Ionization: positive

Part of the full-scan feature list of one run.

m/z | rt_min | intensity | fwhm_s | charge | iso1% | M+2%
709.652 | 2.61 | 2.3e4 | 3 | 1 | 40 | -
621.195 | 2.61 | 2.0e4 | 3 | 2 | 64 | -
710.508 | 2.61 | 2.0e4 | 3 | - | - | -
993.307 | 2.61 | 1.8e4 | 3 | 1 | 30 | -
993.904 | 2.61 | 1.7e4 | 2 | - | - | -
828.757 | 2.61 | 1.6e4 | 3 | - | - | -
316.212 | 2.62 | 1.5e5 | 2 | 1 | 14 | 2
466.253 | 2.62 | 2.8e4 | 2 | 2 | 45 | -
516.777 | 2.63 | 1.4e5 | 2 | 2 | 44 | -
590.257 | 2.63 | 2.3e4 | 2 | 1 | 25 | -
498.780 | 2.63 | 2.2e4 | 2 | - | - | -
535.749 | 2.63 | 2.2e4 | 2 | 2 | 46 | -
357.503 | 2.63 | 2.8e4 | 2 | 3 | 50 | -
498.530 | 2.63 | 2.1e4 | 2 | 2 | 61 | -
430.263 | 2.63 | 2.0e4 | 2 | 1 | 19 | 12
664.369 | 2.63 | 1.9e4 | 2 | 3 | 110 | -
587.586 | 2.64 | 2.1e4 | 2 | - | - | -
470.272 | 2.64 | 1.6e4 | 2 | - | - | -
351.701 | 2.64 | 1.1e5 | 3 | 2 | 32 | -
395.216 | 2.65 | 2.5e4 | 2 | 2 | 39 | -
393.208 | 2.66 | 1.8e4 | 2 | 1 | 14 | -
388.253 | 2.66 | 1.6e4 | 2 | 1 | 18 | -
391.949 | 2.66 | 1.6e4 | 2 | 2 | 42 | -
543.616 | 2.69 | 2.2e4 | 2 | 3 | 87 | -
433.194 | 2.69 | 2.2e4 | 2 | 3 | 64 | -
777.885 | 2.71 | 2.1e4 | 2 | 2 | 55 | -
778.135 | 2.71 | 2.1e4 | 2 | - | - | -
759.171 | 2.71 | 2.0e4 | 3 | - | - | -
758.975 | 2.71 | 2.5e4 | 2 | - | - | -
758.774 | 2.71 | 2.0e4 | 3 | 1 | 15 | -
546.291 | 2.73 | 4.1e4 | 2 | 2 | 54 | -
556.299 | 2.75 | 6.2e4 | 2 | 3 | 99 | -
432.282 | 2.76 | 1.9e4 | 3 | 1 | 19 | -
343.540 | 2.76 | 2.8e4 | 2 | 3 | 57 | -
599.389 | 2.76 | 2.3e4 | 2 | 1 | 31 | 6
343.130 | 2.76 | 2.0e4 | 3 | - | - | -
502.264 | 2.78 | 2.0e4 | 2 | 3 | 80 | -
397.226 | 2.78 | 1.9e4 | 3 | 2 | 46 | -
462.254 | 2.81 | 1.6e4 | 2 | - | - | -
476.305 | 2.84 | 1.7e4 | 2 | 1 | 18 | -
585.811 | 2.84 | 3.0e4 | 2 | 2 | 60 | -
510.941 | 2.86 | 1.6e4 | 2 | 3 | 78 | -
452.252 | 2.87 | 2.2e4 | 2 | 2 | 50 | -
393.200 | 2.88 | 4.2e4 | 2 | 2 | 40 | -
393.452 | 2.88 | 3.8e4 | 2 | - | - | -
523.932 | 2.88 | 2.7e4 | 2 | 3 | 85 | -
471.259 | 2.93 | 3.1e4 | 3 | - | - | -
471.010 | 2.93 | 2.9e4 | 3 | 2 | 55 | -
627.676 | 2.93 | 1.6e4 | 3 | 3 | 100 | -
604.311 | 2.94 | 1.8e4 | 3 | 3 | 102 | -
528.790 | 2.94 | 3.4e4 | 2 | 2 | 54 | -
400.243 | 2.95 | 5.2e4 | 2 | 3 | 61 | -
610.847 | 2.95 | 3.1e4 | 2 | 2 | 65 | -
514.805 | 2.95 | 2.1e4 | 2 | 2 | 51 | -
599.850 | 2.95 | 4.8e4 | 2 | 2 | 59 | -
761.146 | 2.98 | 1.7e4 | 2 | 2 | 57 | -
609.117 | 2.98 | 1.6e4 | 3 | - | - | -
459.230 | 2.99 | 2.7e4 | 3 | 2 | 51 | -
459.481 | 3.00 | 2.7e4 | 2 | - | - | -
436.754 | 3.00 | 1.8e4 | 2 | 2 | 58 | -
553.297 | 3.01 | 3.2e4 | 2 | 2 | 54 | -
214.920 | 3.02 | 9.1e5 | 1 | 1 | 4 | -
84.961 | 3.02 | 7.9e5 | 1 | - | - | -
186.925 | 3.02 | 1.8e5 | 1 | - | - | -
298.045 | 3.02 | 4.8e4 | 1 | - | - | -
539.959 | 3.02 | 3.8e4 | 2 | 3 | 82 | -
680.748 | 3.02 | 2.5e4 | 2 | 2 | 61 | -
594.824 | 3.04 | 2.1e4 | 2 | 2 | 56 | -
540.039 | 3.07 | 1.9e4 | 2 | - | - | -
539.791 | 3.07 | 1.6e4 | 3 | 1 | 11 | -
436.253 | 3.10 | 1.6e4 | 2 | 2 | 43 | -
243.206 | 3.12 | 3.0e4 | 3 | 1 | 15 | -
470.761 | 3.13 | 3.0e4 | 2 | 2 | 51 | -
273.166 | 3.14 | 1.8e4 | 4 | 1 | 15 | -
239.088 | 3.15 | 2.0e4 | 3 | - | - | -
904.886 | 3.16 | 2.5e5 | 2 | 2 | 83 | -
616.243 | 3.16 | 8.6e4 | 2 | 3 | 91 | -
923.856 | 3.16 | 6.9e4 | 2 | 2 | 84 | -
915.874 | 3.16 | 4.2e4 | 2 | 2 | 89 | -
711.360 | 3.16 | 2.9e4 | 2 | 1 | 10 | -
628.890 | 3.16 | 2.4e4 | 3 | 3 | 85 | -
711.028 | 3.16 | 2.6e4 | 2 | 3 | 90 | -
182.189 | 3.17 | 3.8e4 | 2 | 1 | 11 | -
727.098 | 3.20 | 1.6e4 | 3 | 2 | 62 | -
727.104 | 3.20 | 1.6e4 | 3 | 2 | 60 | -
286.227 | 3.21 | 3.4e4 | 2 | 2 | 38 | -
735.066 | 3.21 | 2.5e4 | 2 | 3 | 138 | -
503.496 | 3.21 | 1.7e4 | 2 | - | - | -
503.245 | 3.21 | 1.5e4 | 3 | 2 | 67 | -
430.243 | 3.22 | 1.8e4 | 2 | 1 | 22 | -
670.658 | 3.22 | 1.7e4 | 2 | 3 | 106 | -
299.109 | 3.30 | 2.7e4 | 2 | 1 | 13 | -
234.150 | 3.31 | 2.1e4 | 2 | - | - | -
987.725 | 3.33 | 3.3e4 | 3 | 1 | 13 | -
987.477 | 3.33 | 3.2e4 | 3 | 2 | 84 | -
988.225 | 3.33 | 1.6e4 | 3 | - | - | -
240.150 | 3.36 | 1.8e4 | 2 | - | - | -
678.848 | 3.36 | 5.5e4 | 2 | 2 | 73 | -
991.311 | 3.42 | 1.8e4 | 2 | - | - | -
991.184 | 3.42 | 1.7e4 | 4 | - | - | -
